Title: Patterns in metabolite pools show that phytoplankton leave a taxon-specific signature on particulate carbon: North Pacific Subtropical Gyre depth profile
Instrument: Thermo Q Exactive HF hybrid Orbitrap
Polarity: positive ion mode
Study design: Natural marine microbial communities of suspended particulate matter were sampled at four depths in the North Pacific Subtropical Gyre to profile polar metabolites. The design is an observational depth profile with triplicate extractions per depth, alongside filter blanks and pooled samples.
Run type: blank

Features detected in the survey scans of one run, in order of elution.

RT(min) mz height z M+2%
8.71 415.212 5.9e4 1 -
8.71 433.223 4.8e4 - -
8.72 156.991 1.3e5 - -
8.73 127.039 8.8e4 - -
8.75 387.181 8.2e4 1 -
8.75 404.207 6.8e4 - -
8.75 323.222 6.3e4 - -
8.76 167.070 4.8e4 - -
8.76 319.191 4.7e4 - -
8.77 195.102 1.6e5 - -
8.77 403.212 5.6e4 - -
8.77 615.279 5.2e4 1 -
8.77 610.323 5.0e4 1 -
8.77 136.062 4.6e5 - -
8.77 127.039 2.5e5 - -
8.77 141.047 2.3e5 - -
8.77 110.060 1.3e5 - -
8.77 96.045 9.9e4 - -
8.77 126.055 8.0e4 - -
8.77 112.076 5.9e4 - -
8.78 351.217 1.1e5 1 46
8.78 345.170 5.5e4 - -
8.79 368.244 1.8e5 1 -
8.79 333.206 1.1e5 - -
8.79 356.222 5.8e4 - -
8.79 647.305 5.2e4 1 -
8.80 156.991 1.3e5 - -
8.80 287.164 1.1e5 1 -
8.80 498.307 6.2e4 1 -
8.80 303.159 6.0e4 - -
8.80 352.212 4.9e4 - -
8.80 357.167 4.8e4 - -
8.80 369.206 6.6e4 1 -
8.80 503.263 5.1e4 1 -
8.81 405.228 6.6e4 1 -
8.82 199.988 4.7e5 - -
8.85 331.191 7.8e4 1 -
8.85 317.175 5.4e4 - -
8.86 331.154 6.2e4 - -
8.86 156.991 1.3e5 - -
8.88 127.039 3.2e5 - -
8.88 141.047 3.1e5 - -
8.88 143.034 1.3e5 - -
8.88 126.055 1.1e5 - -
8.88 96.045 8.6e4 - -
8.88 110.060 8.4e4 - -
8.88 128.071 6.9e4 - -
8.88 112.076 5.8e4 - -
8.88 111.056 4.9e4 - -
8.89 371.222 1.1e5 1 -
8.89 185.115 1.7e5 - -
8.89 216.097 7.6e4 - -
8.89 195.550 5.8e4 - -
8.90 351.217 3.2e5 1 -
8.90 199.181 2.5e5 - -
8.90 187.127 2.1e5 1 -
8.90 198.185 1.7e5 1 -
8.90 164.136 1.6e5 - -
8.90 107.071 1.3e5 - -
8.90 215.090 1.1e5 - -
8.90 373.200 1.1e5 1 -
8.90 209.077 1.1e5 - -
8.90 186.185 1.1e5 - -
8.90 319.054 1.0e5 - -
8.90 131.035 9.3e4 - -
8.90 274.090 7.3e4 2 -
8.90 396.275 5.3e4 - -
8.91 189.060 5.5e4 - -
8.94 127.039 3.0e5 - -
8.94 136.062 2.7e5 - -
8.94 419.243 2.5e5 1 -
8.94 141.047 1.5e5 - -
8.94 110.060 1.4e5 - -
8.94 96.045 9.5e4 - -
8.94 126.055 9.2e4 - -
8.94 144.138 5.9e4 - -
8.95 135.097 2.9e5 1 -
8.95 192.096 2.5e5 1 -
8.95 313.179 1.4e5 - -
8.95 193.102 8.5e4 1 -
8.95 401.233 4.7e4 - -
8.96 307.097 1.1e5 1 -
8.96 332.280 9.4e4 1 -
8.97 498.307 5.4e4 1 -
8.97 331.154 7.3e4 1 -
9.01 269.211 5.5e4 - -
9.02 343.191 8.6e4 1 -
9.03 141.047 2.9e5 - -
9.03 127.039 1.9e5 - -
9.03 126.055 1.1e5 - -
9.03 110.060 7.4e4 - -
9.03 144.066 6.9e4 - -
9.03 351.217 2.0e5 1 -
9.03 368.244 1.7e5 1 -
9.03 315.196 7.6e4 1 -
9.04 373.199 8.2e4 1 -
9.04 396.275 6.7e4 - -
9.04 375.217 6.6e4 1 -
9.05 376.306 6.5e4 - -
9.06 199.988 4.6e5 1 -
